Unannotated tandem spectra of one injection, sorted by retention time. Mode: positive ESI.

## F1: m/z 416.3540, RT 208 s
[115.0795 7 | 125.0652 6 | 142.0753 6 | 143.1158 6 | 167.0682 8 | 188.1012 6 | 190.0603 8 | 197.1329 6 | 205.0850 14 | 205.1186 7 | 209.1196 7 | 217.0859 8 | 235.0932 11 | 264.7293 6 | 265.1113 9 | 281.2460 7 | 309.1044 6 | 371.1461 9 | 376.7292 6 | 400.2773 7 | 414.2075 9 | 416.3519 100]

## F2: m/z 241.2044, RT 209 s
[91.0559 6 | 94.0418 6 | 95.0860 6 | 113.0197 6 | 114.9729 8 | 117.0675 6 | 123.1116 8 | 143.1041 7 | 163.0750 14 | 165.1236 6 | 181.0535 6 | 183.1034 6 | 201.1112 6 | 204.1089 6 | 208.0538 6 | 222.1491 6 | 223.2001 8 | 225.1555 7 | 232.0520 7 | 233.1012 6 | 239.1317 12 | 241.2035 100]

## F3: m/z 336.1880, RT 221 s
[99.0785 45 | 130.0629 80 | 141.0728 49 | 150.0902 43 | 159.1209 59 | 167.0172 49 | 173.1341 47 | 176.0696 63 | 190.0890 49 | 217.0779 47 | 220.0911 55 | 222.0804 84 | 242.1026 45 | 251.1329 49 | 267.0768 49 | 281.1227 43 | 290.1730 100 | 297.1235 43 | 301.1628 45 | 309.0800 45 | 310.2416 47 | 330.7683 45]

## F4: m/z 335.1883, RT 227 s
[105.0305 60 | 124.9919 44 | 125.0941 46 | 130.0674 52 | 131.0686 44 | 136.1174 54 | 149.0603 44 | 150.0619 100 | 151.0614 52 | 153.9737 44 | 160.9837 50 | 179.0058 46 | 190.0849 44 | 193.1360 44 | 223.0777 58 | 236.0797 44 | 237.1052 52 | 253.1126 48 | 295.0225 46 | 303.0931 46 | 315.1431 48 | 333.1978 76]

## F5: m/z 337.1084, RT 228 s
[105.0324 9 | 130.0632 6 | 160.0000 5 | 172.9380 4 | 176.0677 5 | 183.0710 5 | 194.1404 4 | 222.0708 4 | 223.0925 4 | 237.0828 4 | 239.1170 4 | 279.0444 6 | 300.1301 4 | 303.6957 5 | 306.6726 4 | 307.0976 4 | 317.2292 4 | 319.1906 4 | 321.1670 4 | 335.1844 26 | 335.2969 4 | 337.1037 100]

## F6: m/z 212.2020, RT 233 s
[95.0588 6 | 99.0448 6 | 104.9992 6 | 105.0320 8 | 106.0389 7 | 109.0651 6 | 124.1219 7 | 125.0586 6 | 134.1030 8 | 135.1173 26 | 141.0918 18 | 152.0650 7 | 153.0671 7 | 153.1261 12 | 168.0802 6 | 171.0917 7 | 175.1524 7 | 176.1218 6 | 191.0059 7 | 191.0333 7 | 201.0947 6 | 212.2006 100]

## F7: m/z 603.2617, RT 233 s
[131.0843 7 | 132.1154 7 | 151.9155 7 | 254.1481 7 | 261.1075 14 | 277.1429 8 | 320.1009 7 | 339.7061 7 | 360.1845 7 | 365.1352 100 | 366.1402 20 | 368.2445 7 | 387.9029 8 | 400.1939 7 | 500.7001 7 | 520.1675 7 | 579.1764 7 | 593.2435 7 | 597.3478 7 | 599.5839 8 | 600.2916 7 | 601.3182 10]

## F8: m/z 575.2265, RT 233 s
[120.0815 8 | 123.1204 9 | 130.0732 10 | 143.1077 8 | 189.1636 8 | 191.0114 8 | 261.1102 20 | 262.1052 13 | 283.0631 9 | 335.1769 8 | 337.1047 100 | 338.1051 29 | 339.1346 8 | 340.0690 9 | 343.2261 9 | 365.1425 11 | 379.2305 11 | 411.7481 9 | 457.2887 9 | 494.2561 10 | 499.1174 8 | 573.2911 12]

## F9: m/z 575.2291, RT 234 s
[106.0368 7 | 119.0834 7 | 134.0882 6 | 149.0956 7 | 151.1102 6 | 169.0509 6 | 176.8932 9 | 209.0502 6 | 215.0379 10 | 236.1316 8 | 261.1066 61 | 262.1106 12 | 271.1281 7 | 311.2126 8 | 337.1024 100 | 337.1913 6 | 337.7043 6 | 338.1060 23 | 340.1093 7 | 400.2496 7 | 475.1353 6 | 531.2901 9]

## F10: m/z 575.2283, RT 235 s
[117.1084 5 | 133.0848 4 | 147.1233 4 | 181.1257 5 | 229.9274 4 | 261.1086 42 | 261.1613 4 | 262.1075 9 | 266.1580 4 | 334.8965 4 | 336.1823 4 | 337.1047 100 | 338.1036 29 | 340.0637 7 | 358.0808 9 | 365.1331 11 | 389.2472 5 | 416.1211 4 | 454.2915 5 | 527.1581 5 | 555.0468 4 | 573.2290 6]

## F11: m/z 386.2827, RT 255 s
[107.0219 5 | 107.0589 4 | 120.0531 4 | 121.0770 4 | 134.0720 4 | 136.0895 7 | 137.0702 4 | 141.0563 4 | 164.8451 4 | 166.0603 5 | 175.1256 4 | 182.0912 19 | 186.0939 4 | 189.0842 5 | 218.1007 5 | 244.1874 7 | 262.1468 4 | 279.1425 6 | 285.1711 4 | 341.2812 8 | 346.1238 4 | 386.2809 100]

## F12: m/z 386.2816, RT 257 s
[94.0649 4 | 107.0868 3 | 109.0742 4 | 120.0577 5 | 132.0688 3 | 136.0870 9 | 159.0732 4 | 173.1131 4 | 182.0908 12 | 183.0980 3 | 192.0238 4 | 192.0727 4 | 204.1485 4 | 250.1526 5 | 262.1528 4 | 285.1744 4 | 305.1040 3 | 313.2819 3 | 340.2776 7 | 342.2824 5 | 353.2591 3 | 386.2787 100]

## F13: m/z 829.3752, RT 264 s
[97.0327 9 | 98.0323 9 | 127.0371 16 | 134.1157 9 | 175.9845 9 | 243.0487 53 | 244.0522 19 | 245.8929 9 | 251.0369 14 | 255.2322 29 | 335.2021 9 | 377.0720 100 | 378.0730 29 | 395.0843 41 | 396.0877 9 | 508.8078 9 | 539.1029 10 | 547.2834 9 | 557.1325 23 | 598.9813 11 | 612.5570 9 | 825.9595 9]

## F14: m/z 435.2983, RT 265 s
[97.1013 9 | 139.1123 9 | 155.1775 9 | 169.0947 9 | 175.1174 9 | 201.0043 9 | 219.2128 21 | 227.1918 9 | 237.2195 29 | 238.2214 17 | 241.0178 9 | 255.2303 100 | 256.2336 41 | 293.1710 13 | 319.1586 10 | 329.2005 12 | 336.1347 9 | 367.1587 9 | 376.1451 10 | 376.6637 9 | 411.1629 10 | 425.1554 21]

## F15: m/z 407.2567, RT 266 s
[111.0455 6 | 121.0391 12 | 139.0464 7 | 141.1294 7 | 145.0036 6 | 149.0978 7 | 184.0407 6 | 199.1732 7 | 203.0448 6 | 205.0842 6 | 209.1017 7 | 229.1620 6 | 258.0809 6 | 317.2041 6 | 334.1471 7 | 357.1301 7 | 357.2128 7 | 380.0786 7 | 384.1793 6 | 388.2511 6 | 405.2159 11 | 407.2544 100]

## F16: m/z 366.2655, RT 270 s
[102.0545 7 | 135.0800 7 | 158.0796 7 | 179.1081 7 | 193.0143 7 | 205.1954 7 | 209.1289 7 | 210.1056 14 | 212.1259 10 | 237.1623 7 | 243.1018 9 | 244.1239 7 | 275.1997 7 | 324.1654 8 | 346.3050 7 | 347.2232 8 | 348.2493 78 | 349.1445 7 | 349.2521 23 | 350.2198 7 | 350.2693 7 | 366.2625 100]

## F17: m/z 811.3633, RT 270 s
[99.0085 22 | 117.0229 14 | 127.0383 24 | 131.0888 13 | 145.0482 10 | 205.0324 22 | 215.0132 13 | 233.0287 100 | 234.0312 17 | 237.2189 11 | 243.0507 27 | 359.0595 91 | 360.0726 19 | 377.0715 37 | 378.0761 17 | 387.0882 10 | 503.0978 28 | 521.1125 19 | 522.1130 12 | 523.1189 13 | 539.1251 34 | 703.5516 10]

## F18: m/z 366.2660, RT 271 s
[114.0557 11 | 125.0607 7 | 136.0385 7 | 158.0794 7 | 188.1530 8 | 193.1159 8 | 212.1288 7 | 226.1231 7 | 228.0918 7 | 236.1498 7 | 243.1021 11 | 247.2032 11 | 267.1938 7 | 270.1956 7 | 297.1714 8 | 304.2364 7 | 323.1674 8 | 346.1978 7 | 348.2530 79 | 349.2562 13 | 364.2242 9 | 366.2626 100]

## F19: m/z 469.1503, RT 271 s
[97.0621 5 | 117.0309 5 | 119.0833 5 | 121.0398 5 | 167.1045 5 | 233.0868 5 | 252.1422 7 | 253.1630 5 | 261.1070 12 | 262.1106 8 | 301.1678 5 | 313.1412 5 | 337.1964 5 | 338.1062 5 | 362.2250 5 | 434.3004 6 | 450.7552 5 | 453.3442 5 | 453.7914 5 | 454.3040 5 | 461.7981 6 | 469.1460 100]

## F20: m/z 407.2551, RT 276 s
[97.0660 7 | 110.1004 5 | 121.0400 9 | 133.9798 6 | 139.0527 17 | 143.1015 5 | 146.0975 7 | 165.0901 6 | 167.1043 6 | 176.1532 5 | 183.0977 5 | 185.1158 5 | 209.1131 5 | 240.1602 6 | 269.2516 6 | 299.1798 5 | 314.6805 6 | 351.2064 6 | 400.7464 6 | 405.2554 12 | 405.2971 9 | 407.2532 100]

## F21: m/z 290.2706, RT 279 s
[106.0505 2 | 106.0858 5 | 224.2343 2 | 236.2332 3 | 237.2184 3 | 242.2467 5 | 254.2474 24 | 255.2514 2 | 272.2578 29 | 273.2596 7 | 288.2898 100 | 290.2686 73]

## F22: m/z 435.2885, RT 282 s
[93.0455 11 | 95.0596 7 | 107.0897 7 | 127.1103 7 | 129.0681 7 | 139.0478 7 | 140.0519 6 | 161.0941 8 | 183.1225 7 | 234.1190 8 | 235.1150 9 | 239.1568 7 | 249.1451 12 | 265.1725 7 | 297.1747 6 | 317.2063 7 | 373.1558 7 | 415.2613 8 | 433.1834 7 | 433.2296 9 | 433.2661 10 | 435.2847 100]

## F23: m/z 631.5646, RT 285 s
[92.0508 5 | 121.1010 7 | 123.1159 5 | 132.1060 5 | 179.0096 5 | 187.1097 6 | 233.2375 6 | 248.2702 5 | 250.2542 9 | 263.2550 6 | 280.2610 43 | 281.2629 9 | 293.1675 5 | 298.2753 6 | 316.2838 100 | 317.2888 15 | 337.1000 6 | 338.2596 5 | 341.1879 5 | 460.1457 5 | 486.7821 5 | 563.7560 5]

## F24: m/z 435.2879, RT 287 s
[105.0338 5 | 105.0726 12 | 111.9694 5 | 121.0407 14 | 139.0524 14 | 147.0558 5 | 195.9509 5 | 263.1271 6 | 271.0855 6 | 275.1504 5 | 289.1168 7 | 289.3163 6 | 308.1403 6 | 315.0690 6 | 337.1746 7 | 351.7361 7 | 379.1723 6 | 391.3174 6 | 415.6710 6 | 417.2795 9 | 433.2496 10 | 435.2850 100]

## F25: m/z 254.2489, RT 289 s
[105.0333 12 | 106.0400 6 | 109.1013 9 | 110.0900 5 | 125.0963 5 | 131.0660 5 | 140.9642 5 | 142.1542 4 | 149.0906 5 | 163.0771 14 | 181.1571 5 | 188.1175 5 | 188.9721 5 | 197.0100 5 | 209.0673 5 | 219.2091 9 | 221.1005 5 | 224.2351 8 | 229.0990 5 | 236.2380 11 | 237.1849 5 | 254.2473 100]

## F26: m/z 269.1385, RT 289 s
[113.1000 5 | 113.1296 5 | 119.0161 7 | 124.1108 6 | 137.1284 5 | 138.1291 5 | 149.1293 6 | 164.0852 7 | 165.1286 5 | 182.2004 7 | 196.1876 6 | 197.0826 13 | 210.2218 7 | 212.2129 5 | 224.2360 9 | 227.0929 7 | 229.2062 6 | 236.2350 11 | 247.2220 5 | 253.9103 6 | 254.2472 100 | 269.1349 8]

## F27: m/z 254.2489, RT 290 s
[98.0677 5 | 103.0744 5 | 105.0329 9 | 107.0856 5 | 140.1343 5 | 155.1378 5 | 163.0741 12 | 164.0749 5 | 167.1507 5 | 171.0862 6 | 173.1366 5 | 183.1812 5 | 190.0313 6 | 195.9146 5 | 209.0959 5 | 221.1216 6 | 224.2310 5 | 225.2418 6 | 227.0538 5 | 236.2337 9 | 236.8714 5 | 254.2474 100]

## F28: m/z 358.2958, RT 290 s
[105.0327 21 | 109.1033 11 | 124.0509 8 | 161.0630 10 | 163.0755 100 | 164.0802 9 | 171.1044 8 | 190.1574 9 | 197.1977 8 | 207.1310 9 | 211.1077 9 | 211.1510 8 | 225.1194 12 | 233.1556 9 | 271.0820 10 | 280.2363 9 | 289.1706 9 | 294.2921 8 | 295.2104 9 | 305.0831 9 | 322.2780 8 | 339.2257 9]

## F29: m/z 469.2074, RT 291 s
[105.0698 13 | 107.0506 7 | 119.0933 6 | 138.0202 6 | 146.9713 7 | 147.1184 9 | 148.1153 6 | 149.0565 6 | 183.0682 6 | 208.1424 6 | 240.1510 6 | 255.0806 7 | 261.1118 10 | 278.1764 6 | 283.1732 6 | 323.1101 6 | 409.1130 6 | 409.1814 28 | 410.1784 9 | 443.2760 6 | 466.3469 10 | 469.2055 100]

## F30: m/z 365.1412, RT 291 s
[91.0577 20 | 95.0820 17 | 105.0378 22 | 110.0718 100 | 134.0673 18 | 143.0802 17 | 145.0284 20 | 156.0786 20 | 161.1387 18 | 173.1366 17 | 179.1081 17 | 213.1407 19 | 217.1011 24 | 277.0896 17 | 283.1029 18 | 302.2556 19 | 303.1966 18 | 307.1949 19 | 321.2007 17 | 345.7057 18 | 363.2211 21 | 363.2662 19]

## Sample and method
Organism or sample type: Homo sapiens
Mass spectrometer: maXis
Material: skin swab
Project: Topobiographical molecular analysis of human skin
